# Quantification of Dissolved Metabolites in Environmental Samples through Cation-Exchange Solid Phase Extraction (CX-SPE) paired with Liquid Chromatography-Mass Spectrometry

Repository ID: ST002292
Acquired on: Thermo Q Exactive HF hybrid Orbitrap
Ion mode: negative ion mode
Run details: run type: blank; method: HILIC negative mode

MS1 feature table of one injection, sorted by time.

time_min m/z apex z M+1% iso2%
18.19 168.041 4.0e4 - - -
18.19 123.030 4.0e4 - - -
18.21 108.044 3.7e4 - - -
18.23 143.915 6.3e4 - - -
18.26 212.130 6.8e4 - - -
18.29 119.060 9.8e4 - - -
18.29 220.084 4.0e4 - - -
18.29 218.105 4.0e4 - - -
18.34 134.864 4.1e4 - - -
18.34 223.073 3.7e4 - - -
18.36 114.935 1.1e5 - - -
18.41 164.057 4.1e4 - - -
18.42 212.016 5.9e4 - - -
18.44 196.976 1.5e5 - - -
18.44 61.002 9.5e4 - - -
18.44 157.011 5.5e4 - - -
18.46 61.036 5.2e4 - - -
18.46 215.010 3.8e4 - - -
18.49 114.935 7.8e4 - - -
18.54 99.925 1.1e5 - - -
18.56 114.935 8.0e4 - - -
18.56 212.132 5.2e4 - - -
18.57 82.960 4.5e4 - - -
18.59 61.116 1.7e5 - - -
18.59 132.039 5.1e4 - - -
18.59 124.059 4.9e4 - - -
18.59 180.041 4.1e4 - - -
18.59 339.200 3.9e4 - - -
18.59 218.105 3.9e4 - - -
18.59 178.073 3.7e4 - - -
18.60 171.102 4.2e4 - - -
18.60 160.070 3.7e4 - - -
18.62 212.878 6.3e4 - - -
18.62 121.003 4.6e4 - - -
18.62 377.983 3.9e4 - - -
18.65 61.027 6.4e4 - - -
18.65 61.009 5.3e4 - - -
18.65 220.084 5.1e4 - - -
18.67 214.080 2.5e5 - - -
18.67 181.073 4.8e4 - - -
18.69 61.002 1.1e5 - - -
18.69 262.908 3.9e4 - - -
18.69 223.073 3.7e4 - - -
18.70 147.030 7.8e4 - - -
18.70 243.100 6.7e4 - - -
18.70 114.935 6.3e4 - - -
18.70 61.036 5.6e4 - - -
18.72 212.017 6.5e4 - - -
18.73 107.037 8.5e4 - - -
18.73 61.998 7.9e4 - - -
18.73 230.068 5.0e4 - - -
18.73 215.068 4.7e4 - - -
18.73 96.019 4.5e4 - - -
18.77 215.010 3.7e4 - - -
18.78 214.081 2.1e5 - - -
18.78 267.100 4.4e4 - - -
18.78 117.091 4.1e4 - - -
18.80 114.935 9.2e4 - - -
18.80 212.131 7.7e4 - - -
18.80 148.112 5.6e4 - - -
18.85 143.035 7.3e4 - - -
18.85 61.027 6.8e4 - - -
18.85 242.176 5.2e4 - - -
18.85 346.873 3.9e4 - - -
18.87 124.051 3.4e5 - - -
18.88 104.024 1.1e5 - - -
18.90 114.935 7.6e4 - - -
18.90 225.004 4.1e4 - - -
18.90 156.041 4.0e4 - - -
18.93 61.017 8.6e4 - - -
18.93 145.983 4.9e4 - - -
18.95 96.056 1.7e5 - - -
18.95 61.017 4.7e4 - - -
18.95 61.004 4.5e4 - - -
18.95 220.936 4.4e4 - - -
18.96 61.001 2.8e5 - - -
18.96 206.068 4.7e4 - - -
18.96 122.054 3.9e4 - - -
18.96 110.071 3.8e4 - - -
18.98 94.040 5.8e4 - - -
18.98 212.134 4.9e4 - - -
19.00 176.046 7.5e4 - - -
19.00 114.935 7.1e4 - - -
19.00 218.068 5.2e4 - - -
19.00 377.983 4.4e4 - - -
19.00 119.043 3.9e4 - - -
19.00 178.073 3.8e4 - - -
19.00 159.011 3.7e4 - - -
19.08 194.940 4.5e4 - - -
19.13 114.935 6.1e4 - - -
19.13 229.084 5.5e4 - - -
19.13 205.996 5.3e4 - - -
19.13 164.057 4.4e4 - - -
19.16 227.090 6.5e4 - - -
19.19 61.005 3.8e4 - - -
19.21 212.017 6.3e4 - - -
19.23 114.935 6.5e4 - - -
19.24 139.006 6.1e4 - - -
19.24 93.020 5.7e4 - - -
19.24 218.105 4.0e4 - - -
19.26 107.037 7.6e4 - - -
19.29 212.131 6.7e4 - - -
19.32 114.935 6.3e4 - - -
19.32 61.027 5.9e4 - - -
19.32 61.036 5.0e4 - - -
19.32 230.068 3.9e4 - - -
19.34 99.925 3.7e4 - - -
19.36 227.092 4.7e4 - - -
19.37 350.870 6.1e4 - - -
19.39 61.116 1.7e5 - - -
19.39 211.276 6.2e4 - - -
19.39 137.071 4.0e4 - - -
19.39 149.071 4.0e4 - - -
19.41 119.024 1.9e5 - - -
19.41 96.044 4.9e4 - - -
19.41 92.013 3.8e4 - - -
19.41 227.105 3.7e4 - - -
19.42 101.023 9.0e4 - - -
19.42 61.017 7.4e4 - - -
19.42 222.078 3.8e4 - - -
19.45 144.019 4.4e4 - - -
19.45 211.063 4.4e4 - - -
19.45 225.004 4.0e4 - - -
19.49 61.002 2.4e5 - - -
19.49 90.970 2.3e5 - - -
19.49 178.073 4.6e4 - - -
19.50 117.020 9.3e4 - - -
19.50 286.891 4.0e4 - - -
19.54 111.019 2.1e5 - - -
19.54 100.039 1.6e5 - - -
19.54 123.019 1.4e5 - - -
19.54 191.093 1.2e5 - - -
19.54 230.105 8.7e4 - - -
19.54 241.085 8.1e4 - - -
19.54 114.935 7.2e4 - - -
19.54 244.976 6.7e4 - - -
19.54 131.043 6.6e4 - - -
19.54 212.019 6.0e4 - - -
19.54 167.046 5.3e4 - - -
19.54 212.134 5.2e4 - - -
19.54 257.116 4.9e4 - - -
19.54 146.046 4.8e4 - - -
19.54 209.068 4.8e4 - - -
19.54 259.096 4.4e4 - - -
19.54 224.094 4.3e4 - - -
19.54 221.068 3.9e4 - - -
19.54 188.082 3.7e4 - - -
19.54 152.082 3.7e4 - - -
19.54 164.057 3.7e4 - - -
19.55 61.005 3.9e4 - - -
19.60 139.006 6.6e4 - - -
19.67 137.940 1.5e5 - - -
19.67 182.489 4.4e4 - - -
19.68 204.989 2.4e5 - - -
19.68 227.093 3.8e4 - - -
19.70 139.006 6.8e4 - - -
19.73 166.957 2.2e5 - - -
19.73 227.086 5.4e4 - - -
19.73 205.490 5.3e4 - - -
19.77 114.935 8.0e4 - - -
19.77 187.081 3.9e4 - - -
19.80 61.116 1.3e5 - - -
19.80 204.913 8.3e4 - - -
19.80 61.027 6.6e4 - - -
19.81 203.093 1.1e5 - - -
19.81 112.998 6.9e4 - - -
19.81 298.914 4.6e4 - - -
19.81 103.029 4.4e4 - - -
19.81 271.095 4.0e4 - - -
19.81 339.200 4.0e4 - - -
19.81 149.071 4.0e4 - - -
19.83 141.000 1.5e5 - - -
19.83 170.996 5.4e4 - - -
19.83 93.019 4.1e4 - - -
19.85 212.016 6.7e4 - - -
19.85 114.935 6.3e4 - - -
19.85 192.077 5.6e4 - - -
19.85 253.085 4.7e4 - - -
19.85 152.082 4.1e4 - - -
19.85 119.048 3.8e4 - - -
19.86 212.132 7.9e4 - - -
19.86 227.084 4.5e4 - - -
19.90 244.084 5.3e4 - - -
19.90 187.073 3.7e4 - - -
19.91 196.062 8.9e4 - - -
19.91 212.018 6.7e4 - - -
19.91 347.887 5.7e4 - - -
19.91 103.039 3.8e4 - - -
19.91 82.960 3.7e4 - - -
19.93 114.019 1.8e5 - - -
19.93 197.083 3.7e4 - - -
19.94 114.935 6.6e4 - - -
19.94 61.036 6.1e4 - - -
19.96 146.965 7.4e4 - - -
19.98 367.882 5.1e4 - - -
19.99 61.017 1.4e5 - - -
20.01 146.072 2.4e5 - - -
20.01 135.055 2.2e5 - - -
20.01 96.008 1.8e5 - - -
20.01 188.057 1.4e5 - - -
